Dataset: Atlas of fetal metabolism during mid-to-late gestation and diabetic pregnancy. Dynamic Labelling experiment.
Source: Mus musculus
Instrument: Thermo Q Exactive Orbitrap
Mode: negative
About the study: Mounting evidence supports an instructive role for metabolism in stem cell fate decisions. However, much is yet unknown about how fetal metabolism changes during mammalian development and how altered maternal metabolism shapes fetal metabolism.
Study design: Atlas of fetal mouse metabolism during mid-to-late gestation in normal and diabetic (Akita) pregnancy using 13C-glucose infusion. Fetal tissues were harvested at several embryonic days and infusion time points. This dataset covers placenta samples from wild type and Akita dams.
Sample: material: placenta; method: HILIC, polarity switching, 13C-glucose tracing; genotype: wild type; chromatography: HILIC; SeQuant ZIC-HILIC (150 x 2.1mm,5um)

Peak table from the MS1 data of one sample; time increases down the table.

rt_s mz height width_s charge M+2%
124 159.0645 3.3e4 40 - -
124 105.0442 3.2e4 56 - -
124 167.0521 2.6e4 78 - -
127 246.0559 6.6e4 61 - -
127 253.1291 5.5e4 10 - -
127 166.0600 4.5e4 79 - -
127 352.8599 4.1e4 17 - -
127 321.0097 3.6e4 122 - -
127 392.8526 3.3e4 14 - -
127 196.0635 3.2e4 14 - -
127 94.9914 3.0e4 27 - -
127 449.8583 1.9e4 53 - -
130 277.9233 9.8e4 109 - -
130 312.0097 9.0e4 125 - -
130 440.8581 8.8e4 50 - -
130 377.9809 8.4e4 109 - -
130 144.0438 7.7e4 20 - -
130 237.9307 6.5e4 129 - -
130 417.9734 6.4e4 59 - -
130 268.9231 5.7e4 102 - -
130 343.8945 5.4e4 53 - -
130 194.9043 5.3e4 37 - -
130 416.8397 4.7e4 56 - -
130 483.9446 4.7e4 56 - -
130 506.8292 4.4e4 46 - -
130 146.0806 4.1e4 20 - -
130 589.9084 3.7e4 43 - -
130 523.9367 3.2e4 59 - -
130 290.0278 3.2e4 125 - -
130 612.7933 3.1e4 40 - -
130 325.1059 2.7e4 20 - -
130 629.9006 2.4e4 36 - -
130 456.8321 2.3e4 56 - -
130 361.0021 1.9e4 106 - -
130 99.9242 1.7e4 66 - -
130 718.7572 1.4e4 26 - -
130 188.0701 1.3e4 17 - -
130 434.8528 1.1e4 46 - -
130 183.0650 1.1e4 13 - -
134 172.9562 1.1e5 102 - -
134 154.9457 7.9e4 102 - -
134 337.0370 4.3e4 13 - -
134 166.0454 3.2e4 66 - -
134 241.0714 1.8e4 27 - -
134 426.9733 1.7e4 109 - -
134 250.0352 1.4e4 59 - -
134 156.0107 1.3e4 66 - -
134 125.0228 1.3e4 36 - -
134 252.0865 1.1e4 46 - -
134 197.0916 1.1e4 66 - -
134 173.9558 1.0e4 46 - -
137 109.0278 5.1e4 10 - -
137 203.1021 3.5e4 79 - -
137 217.0161 3.1e4 13 - -
137 166.0469 2.6e4 62 - -
137 272.0173 2.5e4 129 - -
137 74.9892 2.3e4 26 - -
137 466.9656 1.3e4 46 - -
137 112.0500 1.3e4 66 - -
137 192.0320 1.2e4 33 - -
137 124.0387 1.0e4 39 - -
137 141.0541 9.0e3 49 - -
137 355.0960 8.7e3 46 - -
137 155.9453 8.0e3 20 - -
140 310.8761 5.2e4 106 - -
140 177.0211 4.6e4 33 - -
140 293.8973 1.4e4 62 - -
140 393.9545 1.1e4 46 - -
140 193.0489 1.1e4 30 - -
140 253.9048 9.4e3 36 - -
144 206.9484 1.2e5 129 - -
144 244.9043 5.8e4 129 - -
144 350.8682 4.5e4 56 - -
144 447.2073 1.6e4 33 - -
144 125.8984 1.5e4 20 - -
144 378.9525 1.2e4 43 - -
144 401.8690 1.1e4 36 - -
144 348.8805 1.0e4 30 - -
144 360.8861 9.4e3 33 - -
147 114.9346 7.4e4 36 - -
147 312.9128 7.4e4 66 - -
147 211.0143 6.3e4 56 - -
147 123.9004 4.6e4 33 - -
147 111.0548 4.0e4 56 - -
147 232.9962 3.1e4 52 - -
147 116.9328 3.0e4 33 - -
147 130.9295 1.9e4 36 - -
147 156.0479 1.8e4 49 - -
147 198.0393 1.8e4 36 - -
147 158.0441 1.7e4 46 - -
147 338.9602 1.5e4 49 - -
147 374.2430 1.1e4 46 - -
147 156.9503 9.5e3 33 - -
147 444.9240 8.6e3 20 - -
150 188.0007 9.6e4 10 - -
150 241.0815 6.3e4 30 - -
150 169.0159 2.4e4 17 - -
150 286.9237 1.8e4 99 - -
150 114.9565 1.1e4 72 - -
150 180.9591 9.9e3 43 - -
150 124.0056 7.8e3 16 - -
154 233.0110 1.9e4 17 - -
154 359.8686 1.3e4 49 - -
154 82.0395 1.3e4 53 - -
154 263.0636 1.3e4 23 - -
157 164.9847 9.0e4 16 - -
157 226.0468 1.7e4 23 - -
157 261.0426 1.6e4 33 - -
157 272.9891 1.5e4 49 - -
157 260.9276 1.2e4 62 - -
157 158.0594 1.1e4 13 - -
157 153.9928 1.1e4 33 - -
157 94.9759 1.1e4 56 - -
157 262.1436 8.4e3 20 - -
160 132.0108 1.2e5 46 - -
160 203.0004 4.2e4 13 - -
160 260.1282 1.1e4 52 - -
160 109.9404 1.0e4 52 - -
164 136.9898 1.8e4 59 - -
164 277.0583 1.8e4 29 - -
164 133.0642 1.2e4 43 - -
164 269.1019 1.1e4 49 - -
167 151.0496 4.3e4 23 - -
167 208.0270 3.3e4 33 - -
167 136.0057 1.6e4 26 - -
167 163.0166 1.3e4 19 - -
167 83.0123 1.2e4 32 - -
170 179.0334 4.7e4 23 - -
170 107.0486 4.1e4 29 - -
170 154.9969 3.5e4 19 - -
170 417.1778 1.4e4 39 - -
170 122.0343 1.3e4 55 - -
170 195.0317 1.1e4 23 - -
170 103.0416 1.1e4 19 - -
170 197.9564 1.0e4 16 - -
170 96.9585 1.0e4 56 - -
170 305.2142 8.8e3 56 - -
173 119.0485 7.0e4 32 - -
173 168.9976 1.6e4 16 - -
173 121.0642 1.3e4 23 - -
173 210.0427 1.3e4 59 - -
173 160.0962 1.2e4 26 - -
173 96.9833 1.2e4 66 - -
173 461.1574 8.4e3 26 - -
177 163.0384 1.2e5 39 1 -
177 143.0445 5.0e4 56 - -
177 215.0657 2.5e4 69 - -
177 165.0540 2.5e4 35 - -
177 153.0653 1.5e4 42 - -
177 233.0392 9.2e3 32 - -
180 88.0388 7.1e4 59 - -
180 246.0558 3.6e4 56 - -
180 191.0281 2.2e4 49 - -
180 166.0238 1.7e4 19 - -
180 174.0754 1.5e4 109 - -
180 150.0213 1.4e4 59 - -
180 94.9822 1.2e4 36 - -
180 207.0371 1.1e4 36 - -
180 95.9842 1.1e4 59 - -
180 146.9857 1.0e4 46 - -
183 227.0657 1.6e5 23 - -
183 263.0427 1.6e5 23 - -
183 185.0551 7.6e4 46 - -
183 180.0320 6.1e4 65 - -
183 265.0397 6.0e4 26 - -
183 133.0488 3.0e4 39 - -
183 220.1060 1.4e4 20 - -
183 458.8244 1.3e4 39 - -
183 135.0281 1.2e4 19 - -
183 134.8929 1.1e4 32 - -
183 208.9329 1.1e4 19 - -
183 271.2266 1.0e4 56 - -
183 125.8987 8.8e3 39 - -
186 110.9741 1.4e5 13 - -
186 117.0176 1.3e5 23 - -
186 129.0175 8.5e4 26 - -
186 189.0024 7.2e4 26 - -
186 149.0452 4.5e4 33 - -
186 161.0074 2.3e4 46 - -
186 180.0399 2.1e4 49 - -
186 167.0157 1.3e4 13 - -
186 243.0795 1.3e4 59 - -
186 289.0404 1.2e4 16 - -
186 333.9553 1.1e4 23 - -
186 74.9604 1.1e4 23 - -
186 284.9565 1.1e4 20 - -
186 150.0001 9.1e3 39 - -
186 172.1407 8.1e3 26 - -
190 196.0269 1.7e5 36 - -
190 238.0858 5.8e4 33 - -
190 286.8890 4.1e4 52 - -
190 255.0873 2.9e4 36 - -
190 184.0598 2.5e4 29 - -
190 224.0113 2.3e4 52 - -
190 159.0282 1.8e4 33 - -
190 232.9232 1.6e4 69 - -
190 174.0544 1.6e4 19 - -
190 281.1128 1.6e4 35 - -
190 194.0959 1.6e4 30 - -
190 369.9675 1.5e4 29 - -
190 158.1170 1.4e4 42 - -
190 293.9630 1.3e4 26 - -
190 194.0478 1.1e4 55 - -
190 144.0550 1.1e4 69 - -
193 222.9902 9.1e4 16 - -
193 187.9982 6.7e4 33 - -
193 231.0430 5.2e4 46 - -
193 352.8602 3.7e4 39 - -
193 100.0024 2.2e4 56 - -
193 163.0604 1.9e4 72 - -
193 331.2658 1.8e4 127 - -
193 288.8862 1.6e4 42 - -
193 262.8707 1.4e4 52 - -
193 216.0864 1.3e4 55 - -
193 83.9603 1.2e4 26 - -
196 178.0163 1.4e5 33 - -
196 221.0108 7.2e4 13 - -
196 246.8965 7.0e4 56 - -
196 190.0704 6.2e4 59 - -
196 151.0107 3.8e4 17 - -
196 251.0772 3.4e4 56 - -
196 359.1229 2.4e4 56 - -
196 213.0630 2.4e4 33 - -
196 203.0310 2.3e4 23 - -
196 279.0667 2.2e4 23 - -
196 224.0260 2.0e4 17 - -
196 302.0645 1.9e4 17 - -
196 237.0865 1.9e4 46 - -
196 182.9217 1.7e4 53 - -
196 329.9755 1.5e4 49 - -
196 234.0969 1.3e4 26 - -
199 89.0273 1.3e5 30 - -
199 222.0287 6.3e4 23 - -
199 135.0435 5.4e4 33 - -
199 327.0834 4.3e4 46 - -
199 89.0093 3.5e4 23 - -
199 258.0766 3.3e4 20 - -
199 172.9926 2.6e4 23 - -
199 168.0801 2.5e4 169 - -
199 99.0183 2.4e4 141 - -
199 89.0009 2.1e4 23 - -
199 310.1142 1.8e4 30 - -
199 189.9249 1.6e4 36 - -
199 587.9258 1.5e4 13 - -
199 277.1829 1.4e4 138 - -
199 336.3256 1.4e4 131 - -
199 328.1538 1.1e4 59 - -
199 173.1166 1.0e4 79 - -
203 89.0129 1.3e5 14 - -
203 187.0471 7.7e4 30 - -
203 200.0596 7.4e4 26 - -
203 95.0235 1.8e4 205 - -
203 300.1106 1.6e4 23 - -
203 118.0030 1.4e4 141 - -
203 227.1637 1.3e4 76 - -
203 178.9323 1.1e4 99 - -
206 89.0316 1.3e5 27 - -
206 89.0138 1.3e5 27 - -
206 89.0281 1.1e5 27 - -
206 71.0123 9.7e4 40 - -
206 79.9553 5.1e4 13 - -
206 138.9398 3.0e4 141 - -
206 248.8937 2.9e4 59 - -
206 207.0859 2.8e4 27 - -
206 175.0600 2.4e4 23 - -
206 269.0654 2.3e4 33 - -
206 248.0527 2.1e4 46 - -
206 88.0105 1.9e4 59 - -
206 139.9739 1.7e4 202 - -
206 162.9554 1.4e4 27 - -
206 291.1986 1.4e4 147 - -
209 115.0190 8.3e4 33 - -
209 270.9741 5.7e4 33 - -
209 230.1130 3.0e4 40 - -
209 217.0338 2.6e4 20 - -
209 276.0839 2.4e4 23 - -
209 288.9844 2.2e4 27 - -
209 269.9774 1.7e4 23 - -
209 257.0764 1.7e4 33 - -
209 260.1275 1.6e4 71 - -
209 255.0973 1.4e4 20 - -
209 149.0591 1.3e4 72 - -
213 89.0323 9.8e4 13 - -
213 89.0290 6.4e4 27 - -
213 192.9965 3.9e4 33 - -
213 199.0361 3.1e4 49 - -
213 166.9557 3.1e4 89 - -
213 251.1123 2.5e4 37 - -
213 312.1706 2.5e4 231 - -
213 124.0499 1.8e4 150 - -
213 175.0231 1.7e4 27 - -
213 258.9198 1.7e4 99 - -
213 162.0655 1.6e4 126 - -
213 320.8938 1.6e4 105 - -
213 177.0763 1.3e4 30 - -
213 253.9048 1.1e4 33 - -
213 191.1062 1.1e4 33 - -
216 350.1074 4.2e4 43 - -
216 96.0075 2.8e4 250 - -
216 145.9819 2.5e4 72 - -
216 326.1861 2.2e4 240 - -
216 122.0312 1.9e4 59 - -
216 250.1435 1.7e4 234 - -
216 121.0391 1.4e4 71 - -
216 281.1121 1.3e4 20 - -
216 219.1124 1.2e4 43 - -
219 73.0279 1.1e5 60 - -
219 317.1238 1.1e5 30 1 -
219 177.0323 8.1e4 23 - -
219 217.0509 8.0e4 17 - -
219 235.0807 5.9e4 36 - -
219 223.0379 4.6e4 34 - -
219 328.0436 4.2e4 59 - -
219 143.0444 4.2e4 23 - -
219 202.0275 3.3e4 40 - -
219 202.0706 3.1e4 27 - -
219 96.9866 2.1e4 138 - -
219 282.9092 1.6e4 66 - -
219 360.8862 1.5e4 37 - -
219 157.0101 1.4e4 20 - -
219 241.0705 1.3e4 49 - -
219 293.8976 1.2e4 33 - -
223 360.0697 7.8e4 30 - -
223 218.1019 7.5e4 36 - -
223 79.9554 6.2e4 119 - -
223 106.9792 2.7e4 23 - -
223 199.0143 2.6e4 20 - -
223 224.0815 1.2e4 27 - -
223 377.1401 1.2e4 52 - -
223 125.0956 1.1e4 40 - -
223 133.0642 1.1e4 55 - -
223 163.1113 9.3e3 27 - -
226 173.9825 7.6e4 20 - -
226 308.1237 5.2e4 26 - -
226 164.0563 5.0e4 30 - -
226 219.0759 3.3e4 53 - -
226 220.9347 2.6e4 125 - -
226 279.9471 1.9e4 13 - -
226 120.9949 1.1e4 20 - -
226 227.1639 8.4e3 17 - -
229 204.0625 8.1e4 10 - -
229 306.0563 7.7e4 13 - -
229 351.1307 7.3e4 16 - -
229 213.0114 3.5e4 13 - -
229 481.9622 2.4e4 13 - -
229 185.0916 2.2e4 58 - -
229 213.9752 2.0e4 17 - -
229 72.0076 1.7e4 65 - -
229 216.1226 1.5e4 33 - -
233 159.0758 1.3e5 13 - -
233 245.0378 5.6e4 13 - -
233 231.0220 2.7e4 17 - -
233 205.1583 1.3e4 65 - -
233 117.0367 1.2e4 23 - -
233 265.1180 1.1e4 17 - -
233 234.0968 1.1e4 20 - -
236 155.0082 1.8e5 16 1 -
236 173.0075 8.3e4 16 - -
236 265.0429 6.9e4 23 - -
236 305.0353 2.9e4 23 - -
236 415.1817 2.1e4 40 - -
236 371.0064 1.4e4 16 - -
236 176.0549 1.2e4 27 - -
236 302.0582 1.2e4 27 - -
236 376.1165 9.7e3 27 - -
236 122.0232 9.6e3 26 - -
239 150.0156 1.4e5 42 - -
239 217.0815 1.0e5 50 - -
239 322.1127 6.2e4 50 - -
239 190.0081 4.5e4 42 - -
239 110.0344 3.4e4 65 - -
239 295.9726 3.4e4 26 - -
239 196.0712 3.0e4 27 - -
239 361.9441 1.7e4 33 - -
239 231.0971 1.7e4 36 - -
239 311.0847 1.6e4 13 - -
239 209.0528 1.3e4 20 - -
239 280.0763 1.1e4 23 - -
239 124.0388 9.5e3 23 - -
243 279.0376 7.6e4 20 - -
243 189.0865 7.5e4 20 - -
243 195.0430 6.9e4 20 - -
243 296.0985 4.2e4 36 - -
243 372.1030 3.1e4 17 - -
243 447.2074 2.5e4 36 - -
243 418.1812 2.3e4 64 - -
243 200.0551 2.1e4 26 - -
243 281.0347 1.9e4 13 - -
243 135.0645 1.8e4 23 - -
243 316.1748 1.8e4 53 - -
243 95.9842 1.2e4 30 - -
243 153.0289 1.1e4 23 - -
246 245.0765 1.5e5 26 1 -
246 198.1120 8.4e4 29 - -
246 91.0385 4.4e4 23 - -
246 197.0042 4.3e4 19 - -
246 140.9846 4.1e4 19 - -
246 390.1135 3.3e4 16 - -
246 262.9761 3.1e4 16 - -
246 208.0187 2.5e4 26 - -
